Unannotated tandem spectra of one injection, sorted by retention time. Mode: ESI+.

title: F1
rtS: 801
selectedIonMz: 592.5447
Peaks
95.0906	5
121.0970	4
137.1322	5
148.1454	4
152.1422	5
163.1391	4
168.1326	4
184.0713	4
185.8826	4
190.8860	4
192.0192	4
194.1570	4
236.2274	8
237.2358	4
250.1493	5
250.2442	11
251.2466	4
262.2445	100
262.9302	5
263.2506	26
264.2561	15
265.2600	4
265.8042	4
265.9014	4
280.2515	18
280.2878	4
282.2727	5
300.2796	4
312.3202	5
331.1785	5
356.9163	4
544.5508	4
545.5300	4
557.5204	5
575.5285	4
589.4213	4

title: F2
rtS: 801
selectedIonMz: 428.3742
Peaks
127.1444	7
165.0948	9
184.9758	9
202.0182	5
231.1582	6
231.2670	6
300.1418	9
354.2438	7
360.7155	6
413.3558	6
414.3505	4
428.3770	100

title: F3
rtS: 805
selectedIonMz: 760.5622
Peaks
184.0679	100
184.8977	5
185.0698	11
186.0688	8
211.0907	6
251.1189	12
268.0616	8
469.4685	9
504.3146	8
573.4608	6
760.5532	15

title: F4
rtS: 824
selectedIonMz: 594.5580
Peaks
107.0817	4
135.1070	4
184.1917	4
224.2235	2
226.2362	6
236.2276	43
237.2342	6
237.2713	6
248.8826	5
252.2558	9
253.2669	6
254.2359	8
258.1395	4
264.2593	100
264.9350	4
265.2632	16
282.2685	12
283.2726	9
312.3134	5
313.3265	5
336.3333	5
341.3459	4
368.3835	5
468.6862	3
512.4366	3
546.5327	4
558.5475	3
560.5412	5
576.5447	12
577.5758	5
591.3327	6
592.3607	6
592.6848	4

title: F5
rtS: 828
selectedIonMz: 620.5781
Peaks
55.0348	11
149.1288	11
165.1631	12
186.9593	11
262.2437	76
263.2478	29
280.2550	14
281.2625	19
282.2669	11
283.0054	13
287.1974	11
287.9356	18
289.9392	16
290.9283	14
307.9424	11
309.9402	16
315.1663	11
329.9485	13
330.9530	11
331.9369	19
333.9357	13
351.9433	16
352.9369	18
393.9537	37
413.9652	20
415.9549	29
430.3615	11
455.9734	16
457.9690	13
475.9742	31
476.9833	12
477.9714	20
539.9868	100
540.9977	11
558.0024	52
560.9891	11

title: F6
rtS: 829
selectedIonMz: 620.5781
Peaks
60.8971	7
124.9836	8
236.2285	10
248.9051	7
250.2449	9
253.8086	8
254.2396	10
262.2413	58
263.2471	10
264.2560	11
278.8112	7
280.2550	10
282.2584	10
289.9261	12
290.9150	8
331.9421	9
333.9359	11
352.9307	7
393.9510	14
411.9701	7
413.9564	9
415.9620	7
440.1234	8
455.9689	17
457.9808	14
458.4161	7
475.9760	17
477.9766	51
478.9780	15
506.0993	8
539.9877	100
540.9869	10
558.0002	23
559.0099	8
602.0034	8
602.5726	7

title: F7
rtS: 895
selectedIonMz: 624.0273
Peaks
204.9686	2
212.9136	3
274.9229	3
287.9461	3
291.9343	2
331.9501	5
351.9550	3
353.9470	2
393.9651	2
413.9726	5
415.9622	6
429.1902	2
455.9827	7
475.9845	2
477.9833	8
478.9852	3
539.9967	16
541.0033	4
558.0020	5
602.0356	3
622.0177	100
624.0341	2

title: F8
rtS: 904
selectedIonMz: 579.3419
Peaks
113.0749	7
155.0660	11
173.1278	11
184.0656	11
201.0922	8
257.1903	8
279.1280	8
282.1315	6
322.2726	7
386.0790	8
424.3121	7
493.2403	7
507.2219	8
508.2610	7
533.2529	9
535.3251	8
560.5187	8
569.7379	5
573.8350	6
576.3990	7
576.4521	7
577.3831	10
579.3389	100

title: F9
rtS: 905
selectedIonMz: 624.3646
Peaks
99.9915	3
101.0618	3
185.9420	4
210.0059	3
212.9137	3
243.9313	3
244.9175	3
247.9241	4
254.9227	3
267.0602	4
268.9881	3
269.9231	3
269.9980	3
287.9370	3
289.9357	4
291.9328	5
331.9829	3
334.9339	3
351.9537	3
393.9595	6
395.9621	4
413.9698	8
415.9621	5
455.9934	4
457.9641	3
475.9778	5
477.9823	8
478.0493	4
539.9948	19
540.9976	3
558.0150	6
559.0130	4
591.6318	4
622.0192	100
622.0967	7
624.3718	3

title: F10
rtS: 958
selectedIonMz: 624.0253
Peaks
140.9980	2
191.9542	2
243.9383	2
247.9322	2
248.9721	2
274.9324	2
287.9383	2
290.9998	2
329.9623	3
393.9636	4
395.9640	4
413.9761	6
455.9836	5
456.9811	3
457.9780	2
475.9890	6
477.9841	6
479.0876	2
490.9068	3
536.1754	2
536.7141	2
537.3359	2
539.9968	16
540.9360	2
540.9952	4
558.0128	9
565.1441	2
620.4323	2
622.0244	100
624.0319	7

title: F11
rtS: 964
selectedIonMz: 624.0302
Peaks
227.9859	3
268.9304	2
269.9312	3
274.9285	3
289.9373	2
319.3773	2
329.9544	3
331.9518	4
333.9491	3
351.9576	3
352.9360	3
373.9571	2
393.9694	9
395.9615	3
412.9730	2
413.9706	5
414.9587	2
415.9693	4
455.9822	3
475.9903	4
477.9911	4
478.9861	2
540.0039	17
540.0750	2
541.0053	4
558.0149	9
621.4326	2
622.0254	100
622.1090	4
624.0278	4

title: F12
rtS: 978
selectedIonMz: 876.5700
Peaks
146.9821	49
184.0731	14
185.0707	4
206.0623	3
275.9695	7
293.9824	4
298.8541	3
324.0541	3
377.9425	3
389.1656	3
443.2574	4
501.1738	3
502.3296	17
503.3273	5
504.3440	4
506.3622	5
520.2421	3
566.2562	3
603.5383	15
604.5414	6
625.5151	32
626.5211	14
627.5344	5
689.6437	3
690.6647	3
703.0139	3
749.5085	46
750.5173	13
751.5179	6
782.5752	3
808.1924	3
808.5825	100
809.5866	43
809.7133	3
810.5887	20
811.5890	3

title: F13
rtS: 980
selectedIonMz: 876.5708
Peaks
146.9811	69
151.1115	3
184.0729	16
224.0045	3
275.9708	5
277.9646	5
285.9983	4
293.9783	4
308.0683	3
419.2614	3
465.2366	5
477.3102	3
502.3306	11
503.3305	5
504.3401	5
506.3614	4
508.3639	3
558.2717	4
592.2277	4
603.5281	13
604.5414	12
605.5485	4
625.5178	40
625.6327	4
626.5221	12
627.5262	4
630.9290	3
749.5107	41
749.6274	4
750.5112	23
751.5319	7
808.5829	100
809.5887	48
809.7277	5
810.5928	15
811.5845	6

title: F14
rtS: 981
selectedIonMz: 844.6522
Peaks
184.0728	100
185.0753	8
786.6010	14
787.6005	11
788.6047	3

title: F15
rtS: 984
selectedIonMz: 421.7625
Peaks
124.9989	50
146.9934	14
152.9955	17
153.0206	23
156.9763	18
163.0146	85
164.9936	17
165.0195	22
166.0615	16
167.0354	16
170.9943	36
172.9889	14
174.9879	30
181.0265	31
184.0724	64
184.9852	24
185.0096	44
187.0046	20
189.0049	31
190.9996	14
195.0691	11
198.9973	22
199.0250	12
203.0189	17
225.0435	12
227.0387	12
239.0569	13
240.0982	12
255.0658	12
311.2941	12
333.1493	45
334.1675	37
335.1659	100
336.1666	19
337.1674	25
353.1768	12

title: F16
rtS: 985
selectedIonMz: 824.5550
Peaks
129.0736	10
156.0126	10
162.9571	40
184.0718	100
185.0780	14
192.1482	10
222.1007	9
292.9750	9
321.0290	10
324.0277	10
339.2740	14
365.0455	9
381.1785	11
447.1325	9
464.2191	11
476.1408	11
502.3249	21
503.3297	11
504.3383	10
506.3614	28
509.3145	9
524.2613	11
524.8975	9
526.3280	22
603.5249	17
627.5320	11
633.6605	10
641.4813	12
642.4976	10
701.4570	9
712.9861	10
765.4864	35
766.4869	20
767.4774	24
779.4208	12
824.5557	24

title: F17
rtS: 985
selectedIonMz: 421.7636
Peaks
124.9985	53
130.9991	16
132.9989	14
152.9980	10
153.0204	15
154.9995	12
163.0136	100
164.9950	14
166.0621	15
167.0104	12
169.0115	11
170.9944	33
172.9901	18
174.9887	29
181.0236	17
184.0724	65
184.9852	12
185.0097	30
187.0041	15
189.0064	31
191.0009	18
199.0004	14
199.0242	18
211.0239	15
225.0426	12
239.0535	11
241.0516	10
256.0175	10
329.1197	10
331.1346	11
333.1487	26
334.1644	25
335.1642	82
336.1667	30
337.1665	15
355.1878	14

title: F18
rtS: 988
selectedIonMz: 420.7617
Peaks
124.9995	30
126.9820	10
130.9976	7
136.9982	9
151.0159	8
152.9970	7
153.0219	7
157.0140	9
163.0153	47
166.0620	9
174.9902	7
181.0237	8
182.9952	7
184.0716	37
184.9866	8
185.0093	11
189.0038	10
193.0594	10
198.9995	10
199.0252	7
201.0310	7
237.9915	7
238.0625	7
243.0639	8
253.0685	8
255.0665	14
256.0014	7
331.1349	12
333.1518	40
334.1593	9
335.1657	100
336.1664	21
337.1754	11
351.1592	15
353.1781	8
355.1926	14

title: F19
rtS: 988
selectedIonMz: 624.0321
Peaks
393.9680	3
455.9850	3
475.9923	3
477.9868	5
540.0050	13
558.0157	5
622.0285	100
624.0319	2

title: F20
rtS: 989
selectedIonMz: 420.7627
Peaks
106.9883	8
124.9990	30
134.9855	7
146.9875	8
152.9984	10
163.0142	73
164.9983	8
165.0221	7
166.0632	10
168.9952	8
170.9945	9
173.9906	9
174.9877	8
181.0254	11
184.0717	30
198.9984	11
201.0354	9
203.0507	11
217.0367	8
237.0567	12
237.9909	10
255.0663	11
256.0017	7
283.1117	7
285.1256	8
331.1340	17
333.1500	51
334.1650	19
335.1655	100
336.1671	16
337.1790	16
339.2026	10
351.1586	13
353.1729	8
355.1899	13
357.1973	8

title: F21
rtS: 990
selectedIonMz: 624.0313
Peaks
331.9526	2
393.9693	4
413.9746	2
455.9853	2
475.9918	3
477.9879	5
540.0045	13
558.0153	4
622.0285	100
624.0326	3

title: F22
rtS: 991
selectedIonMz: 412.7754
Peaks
73.0391	8
125.0007	26
128.9786	9
131.9825	8
133.9767	9
144.9895	12
154.9417	9
163.0155	22
165.0402	8
165.8481	10
168.0646	9
184.0721	8
195.9748	9
219.8635	8
232.1048	11
237.9066	8
240.0986	15
255.0714	8
257.1060	8
267.2712	9
274.0107	8
275.0647	12
283.1095	9
309.1454	18
310.1462	9
319.1924	100
320.2001	21
321.2050	9
337.2044	83
338.2025	23
339.2215	13
341.2337	18
343.1990	9
355.2127	19
359.2462	11
405.3028	9

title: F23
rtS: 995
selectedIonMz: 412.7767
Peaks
109.1041	11
110.9770	19
125.0316	9
126.9840	9
147.0504	10
150.9421	10
162.9465	25
163.0136	41
170.8800	10
176.9733	16
184.0740	16
186.1231	11
192.9561	11
198.9635	10
199.9573	10
213.8861	10
216.0515	10
217.0785	10
254.9191	10
271.1425	18
280.1251	14
310.8621	10
319.1918	27
320.1974	12
321.2037	12
323.2244	17
328.2164	10
329.1678	14
335.1873	10
337.2024	100
338.2061	24
338.8051	10
341.2360	18
355.2063	13
359.1934	10
389.0615	11

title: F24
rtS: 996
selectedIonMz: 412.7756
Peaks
95.0852	19
125.0025	12
131.0888	11
136.9278	11
136.9960	16
141.0458	13
163.0155	20
166.0611	22
177.9704	10
178.8944	10
179.1790	10
181.0287	13
184.0724	13
197.0670	11
208.9007	11
226.0249	11
243.2434	14
274.8270	15
319.1920	58
320.1974	26
321.1624	11
321.2000	15
323.2279	13
325.8295	14
335.1852	10
337.2018	100
338.2067	17
339.2179	18
341.2347	18
348.8114	11
351.8846	16
355.2117	20
359.1602	15
359.2424	18
369.3643	11
384.8853	10

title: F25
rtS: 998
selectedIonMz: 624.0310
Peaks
393.9684	4
413.9753	2
455.9861	2
475.9907	3
477.9871	5
540.0037	12
558.0139	4
622.0286	100
624.0304	2

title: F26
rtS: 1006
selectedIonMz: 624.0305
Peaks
393.9688	3
455.9844	2
475.9909	3
477.9868	5
540.0041	12
558.0149	3
622.0285	100
624.0309	2

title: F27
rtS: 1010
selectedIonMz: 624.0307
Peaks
393.9683	3
413.9745	2
455.9839	3
475.9913	3
477.9867	5
540.0041	12
558.0140	4
622.0286	100

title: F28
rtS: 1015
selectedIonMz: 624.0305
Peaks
393.9677	3
415.9702	2
455.9855	2
475.9913	3
477.9862	5
540.0041	12
558.0139	4
622.0282	100
624.0310	2

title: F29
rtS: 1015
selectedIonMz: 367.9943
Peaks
157.8748	49
205.0087	49
208.0453	55
211.9031	55
213.9585	50
239.1282	50
243.9360	100
245.9303	49
247.9260	64
271.9276	96
279.8593	50
285.9490	56
296.9685	59
309.7780	50
313.9462	57
316.9384	51
329.9612	57
331.9498	90
333.9545	64
339.2136	68
339.2987	51

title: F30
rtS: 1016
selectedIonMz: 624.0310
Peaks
393.9684	3
455.9846	2
475.9907	3
477.9869	5
540.0035	11
558.0135	4
622.0283	100
624.0309	2

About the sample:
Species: Homo sapiens
Mass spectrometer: maXis
Preparation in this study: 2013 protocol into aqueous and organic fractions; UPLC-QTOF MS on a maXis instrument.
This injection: material: gastrointestinal mucosal biopsy or stool; method: organic extract, maXis
Study: Human dataset
Keywords: Human, Gastrointestinal tract
MassIVE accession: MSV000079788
